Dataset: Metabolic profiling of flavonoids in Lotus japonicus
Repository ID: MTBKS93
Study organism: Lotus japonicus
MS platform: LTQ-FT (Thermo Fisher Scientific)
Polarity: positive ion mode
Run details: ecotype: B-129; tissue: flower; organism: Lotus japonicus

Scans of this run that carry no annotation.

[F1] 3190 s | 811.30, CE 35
308.28 [40], 438.05 [99], 456.22 [37], 665.89 [92], 666.60 [93],
680.17 [679], 681.16 [162], 722.68 [177], 723.68 [52], 727.83 [68],
728.63 [32], 736.45 [999], 737.19 [901], 788.13 [275], 789.18 [73],
793.28 [114], 794.18 [69], 802.00 [77]

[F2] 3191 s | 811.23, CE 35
438.07 [81], 666.12 [100], 679.80 [225], 680.53 [268], 681.50 [49],
722.28 [67], 723.10 [78], 727.63 [38], 736.57 [999], 737.52 [238],
788.11 [156], 789.05 [71], 793.70 [62], 801.75 [86]

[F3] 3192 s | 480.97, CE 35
438.01 [33], 438.95 [129], 439.99 [999], 440.99 [154], 456.52 [34],
457.47 [124]

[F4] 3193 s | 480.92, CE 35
438.01 [220], 439.19 [169], 439.99 [999], 440.97 [156], 455.45 [40],
456.63 [36], 457.57 [165]

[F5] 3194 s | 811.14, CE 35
308.26 [40], 438.05 [113], 666.04 [181], 666.96 [37], 680.11 [689],
680.98 [195], 681.98 [41], 722.50 [115], 723.20 [107], 727.80 [83],
736.36 [999], 737.00 [940], 737.95 [113], 788.12 [268], 789.03 [74],
792.72 [30], 793.56 [131], 794.64 [33], 802.09 [57]

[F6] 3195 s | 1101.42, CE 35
339.18 [66], 485.24 [111], 486.25 [91], 504.20 [47], 607.23 [76],
632.43 [46], 647.26 [210], 648.32 [57], 665.23 [999], 666.32 [266],
745.34 [41], 834.45 [54], 891.54 [54], 892.38 [114], 988.51 [31],
1043.41 [405], 1044.34 [59], 1073.41 [32], 1083.53 [225], 1084.59 [101]

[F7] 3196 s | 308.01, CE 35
175.05 [86], 180.18 [52], 202.06 [263], 203.11 [37], 208.06 [65],
209.14 [108], 244.00 [999], 245.06 [233], 245.93 [52], 265.90 [681],
266.98 [120], 280.03 [905], 281.09 [134], 282.04 [33]

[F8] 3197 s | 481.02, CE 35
439.27 [215], 439.96 [999], 441.08 [208], 456.89 [53], 457.60 [157],
458.62 [42]

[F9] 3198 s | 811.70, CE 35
438.08 [82], 666.17 [130], 680.08 [437], 680.95 [79], 722.64 [94],
723.45 [35], 728.00 [32], 736.58 [999], 737.54 [189], 738.49 [44],
787.82 [70], 788.54 [127], 793.15 [66], 793.98 [76], 802.04 [119]

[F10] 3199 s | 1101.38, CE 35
339.09 [32], 339.98 [43], 485.41 [113], 486.30 [139], 504.35 [31],
514.29 [36], 536.35 [50], 607.28 [180], 608.25 [36], 619.41 [33],
632.42 [36], 633.23 [58], 647.33 [163], 648.37 [45], 665.33 [999],
666.37 [348], 745.62 [49], 764.27 [32], 834.39 [34], 842.17 [95],
892.10 [173], 989.42 [47], 1043.33 [441], 1044.51 [225], 1073.52 [53],
1082.92 [41], 1083.56 [144], 1084.56 [144]

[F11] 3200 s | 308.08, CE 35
175.11 [89], 180.02 [33], 201.95 [342], 204.06 [38], 208.09 [72],
209.15 [95], 237.92 [33], 244.08 [999], 245.09 [223], 246.16 [125],
247.22 [33], 265.94 [593], 267.05 [118], 267.95 [41], 280.01 [912],
281.09 [140], 282.13 [118]

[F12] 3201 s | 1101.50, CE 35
339.40 [53], 485.41 [120], 486.36 [40], 504.22 [44], 536.32 [45],
598.42 [40], 607.30 [127], 632.26 [56], 647.34 [163], 648.39 [50],
665.26 [999], 666.31 [251], 834.30 [61], 835.37 [49], 859.35 [45],
891.37 [33], 892.29 [104], 970.47 [34], 1043.36 [338], 1044.47 [172],
1083.58 [188], 1084.54 [107]

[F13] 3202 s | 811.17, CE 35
438.06 [55], 456.18 [38], 533.39 [34], 555.30 [40], 665.99 [100],
679.81 [250], 680.50 [263], 681.50 [52], 722.53 [130], 723.52 [33],
727.68 [31], 736.60 [999], 737.57 [190], 788.20 [167], 788.96 [66],
793.09 [49], 793.73 [40], 802.00 [68]

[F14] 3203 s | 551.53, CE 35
184.99 [40], 210.21 [92], 211.17 [60], 243.02 [41], 324.24 [999],
325.32 [219], 389.78 [74], 437.12 [42], 438.08 [127], 438.83 [80],
446.21 [45], 469.15 [50], 486.13 [34], 494.92 [226], 542.37 [74]

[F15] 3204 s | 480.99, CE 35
439.26 [208], 439.99 [999], 441.01 [171], 456.65 [38], 457.49 [160]

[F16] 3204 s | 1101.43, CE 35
339.24 [47], 485.30 [121], 486.25 [85], 504.35 [36], 536.29 [33],
607.32 [84], 632.34 [42], 647.32 [197], 648.33 [34], 665.34 [999],
666.32 [71], 745.31 [37], 834.40 [44], 859.41 [33], 891.40 [45],
892.38 [145], 988.44 [35], 1043.40 [375], 1083.58 [235], 1084.66 [60]

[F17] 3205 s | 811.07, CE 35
308.29 [31], 437.99 [61], 439.20 [37], 456.01 [31], 666.08 [110],
679.89 [324], 680.54 [223], 681.40 [35], 722.58 [89], 723.48 [35],
727.67 [33], 736.59 [999], 737.48 [179], 787.84 [90], 788.46 [113],
789.36 [30], 793.17 [65], 794.17 [37], 801.71 [52]

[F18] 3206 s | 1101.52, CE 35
339.30 [36], 485.32 [103], 486.32 [96], 504.26 [36], 536.16 [33],
607.32 [91], 632.44 [46], 647.29 [198], 648.39 [62], 665.27 [999],
666.28 [180], 834.30 [36], 859.30 [35], 891.42 [49], 892.35 [130],
1043.41 [328], 1044.42 [45], 1083.52 [219], 1084.69 [94]

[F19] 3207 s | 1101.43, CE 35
339.28 [59], 485.33 [94], 486.26 [115], 504.32 [33], 598.39 [42],
606.83 [35], 607.44 [63], 632.29 [76], 647.37 [206], 648.43 [61],
665.32 [999], 666.34 [220], 745.44 [54], 746.37 [37], 834.31 [53],
891.33 [35], 892.39 [185], 1043.37 [391], 1044.42 [96], 1083.50 [223],
1084.57 [90]

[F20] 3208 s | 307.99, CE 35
175.04 [105], 180.10 [39], 202.02 [347], 203.06 [33], 208.06 [83],
209.12 [112], 238.00 [32], 244.06 [990], 245.08 [251], 265.92 [676],
266.90 [71], 280.01 [999], 281.03 [110]

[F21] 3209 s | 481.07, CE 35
439.24 [253], 439.98 [999], 440.97 [177], 456.62 [44], 457.52 [175],
458.62 [38]

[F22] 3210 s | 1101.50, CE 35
339.25 [52], 485.33 [70], 486.32 [87], 607.21 [84], 608.33 [43],
632.19 [44], 647.33 [129], 648.28 [78], 665.28 [999], 666.39 [222],
745.23 [35], 834.27 [66], 859.38 [44], 892.46 [112], 893.52 [34],
988.54 [37], 1043.43 [373], 1044.51 [98], 1083.56 [192], 1084.48 [88]

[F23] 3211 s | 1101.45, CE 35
339.19 [48], 485.31 [149], 486.29 [92], 504.33 [33], 536.34 [31],
598.32 [32], 607.22 [88], 632.32 [58], 647.31 [229], 648.43 [48],
665.26 [999], 666.28 [138], 745.26 [40], 834.44 [42], 859.34 [38],
891.68 [74], 892.39 [125], 988.42 [31], 1043.42 [420], 1044.49 [35],
1083.54 [262], 1084.68 [77]

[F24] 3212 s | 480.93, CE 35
438.22 [799], 439.39 [222], 440.11 [999], 441.00 [67], 455.63 [90],
456.80 [41], 457.55 [130]

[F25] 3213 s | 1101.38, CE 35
339.21 [42], 485.34 [122], 486.25 [84], 504.30 [39], 536.30 [31],
607.29 [95], 632.32 [39], 647.30 [233], 665.29 [999], 666.29 [57],
745.28 [47], 834.37 [35], 859.33 [33], 891.56 [65], 892.36 [113],
970.44 [30], 1043.37 [411], 1083.51 [245], 1084.57 [57]

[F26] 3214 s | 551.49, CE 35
183.23 [31], 185.06 [48], 210.15 [136], 211.16 [70], 243.20 [59],
324.25 [999], 325.26 [218], 389.71 [68], 390.32 [59], 412.21 [46],
437.55 [45], 438.39 [314], 461.88 [30], 470.31 [41], 485.97 [55],
495.07 [394], 500.10 [52], 536.29 [31], 542.57 [63]

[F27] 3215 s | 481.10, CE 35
439.25 [166], 440.02 [999], 441.02 [159], 456.72 [31], 457.53 [140]

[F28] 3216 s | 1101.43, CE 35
339.23 [47], 485.30 [113], 486.24 [81], 504.28 [41], 607.30 [97],
632.27 [46], 647.32 [209], 648.29 [43], 665.32 [999], 666.35 [107],
745.31 [30], 834.36 [52], 859.30 [41], 891.59 [73], 892.44 [126],
1043.36 [368], 1083.60 [235], 1084.56 [77]

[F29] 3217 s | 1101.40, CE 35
339.21 [47], 485.34 [128], 486.33 [78], 504.29 [38], 607.35 [92],
632.37 [44], 647.27 [202], 648.33 [36], 665.25 [999], 666.31 [64],
745.33 [35], 834.37 [52], 859.33 [43], 891.54 [63], 892.34 [115],
1043.38 [359], 1083.51 [250], 1084.68 [48]

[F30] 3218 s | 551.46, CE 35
185.22 [33], 210.23 [113], 211.20 [62], 242.96 [31], 324.22 [999],
325.20 [157], 389.80 [85], 412.16 [42], 430.22 [38], 438.07 [222],
438.77 [33], 446.43 [37], 468.75 [47], 485.03 [40], 485.98 [63],
486.58 [33], 494.86 [208], 495.47 [85], 496.12 [38], 499.97 [42],
536.15 [57], 542.34 [108]

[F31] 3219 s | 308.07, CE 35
174.96 [102], 180.15 [43], 202.05 [349], 208.06 [71], 209.08 [124],
215.96 [39], 223.08 [33], 244.05 [951], 245.08 [260], 265.90 [691],
266.93 [106], 280.05 [999], 281.10 [121]

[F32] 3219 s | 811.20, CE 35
438.15 [45], 666.13 [82], 679.99 [503], 680.92 [74], 722.51 [170],
728.29 [53], 736.56 [999], 737.35 [160], 738.06 [82], 788.00 [285],
788.87 [93], 792.98 [39], 793.94 [43], 801.86 [144]

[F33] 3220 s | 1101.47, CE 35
339.32 [43], 485.38 [122], 486.33 [82], 504.27 [38], 607.34 [101],
632.38 [46], 647.32 [225], 648.33 [36], 665.30 [999], 666.26 [95],
745.35 [38], 834.36 [47], 859.36 [31], 891.43 [54], 892.38 [131],
1043.44 [335], 1044.41 [31], 1083.61 [242], 1084.59 [70]

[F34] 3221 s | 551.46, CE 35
210.21 [106], 211.11 [50], 324.23 [999], 325.35 [164], 390.05 [64],
437.35 [37], 438.25 [225], 439.19 [38], 446.36 [50], 485.49 [42],
495.08 [214], 499.78 [31], 542.57 [104]

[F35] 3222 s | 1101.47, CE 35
339.25 [36], 391.25 [32], 485.30 [135], 486.31 [55], 504.38 [42],
607.28 [54], 632.18 [37], 647.24 [192], 648.28 [60], 665.29 [999],
666.34 [307], 745.28 [36], 859.35 [34], 891.29 [57], 892.36 [148],
893.34 [39], 1043.44 [400], 1044.51 [93], 1083.51 [191], 1084.69 [111]

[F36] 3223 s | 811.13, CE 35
308.26 [50], 438.04 [114], 456.37 [43], 538.44 [30], 666.04 [213],
667.05 [41], 680.09 [630], 681.07 [120], 682.22 [32], 722.72 [210],
727.98 [82], 728.71 [33], 736.38 [999], 737.03 [953], 738.15 [87],
787.82 [129], 788.51 [189], 793.18 [111], 794.04 [44], 801.77 [104]

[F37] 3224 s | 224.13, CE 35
207.01 [999], 208.04 [183], 209.03 [239]

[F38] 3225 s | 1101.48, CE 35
339.20 [59], 357.31 [32], 391.32 [41], 485.20 [119], 486.19 [79],
504.29 [34], 514.08 [32], 607.33 [109], 608.41 [39], 632.22 [50],
637.24 [31], 647.29 [126], 648.33 [55], 665.28 [999], 666.37 [293],
745.38 [33], 834.47 [54], 859.38 [31], 892.37 [142], 1043.35 [361],
1044.46 [94], 1083.57 [191], 1084.56 [113]

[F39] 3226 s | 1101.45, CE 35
339.28 [46], 485.28 [108], 486.26 [85], 504.30 [42], 607.37 [90],
632.32 [38], 647.34 [198], 648.34 [31], 665.32 [999], 666.27 [72],
745.34 [39], 834.36 [44], 859.30 [43], 891.52 [56], 892.39 [120],
1043.33 [345], 1083.51 [230], 1084.70 [64]

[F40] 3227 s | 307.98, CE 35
174.99 [117], 180.09 [36], 202.01 [327], 203.10 [32], 208.08 [94],
209.16 [113], 238.03 [30], 244.02 [937], 245.05 [251], 265.91 [682],
266.86 [91], 280.01 [999], 281.12 [124]
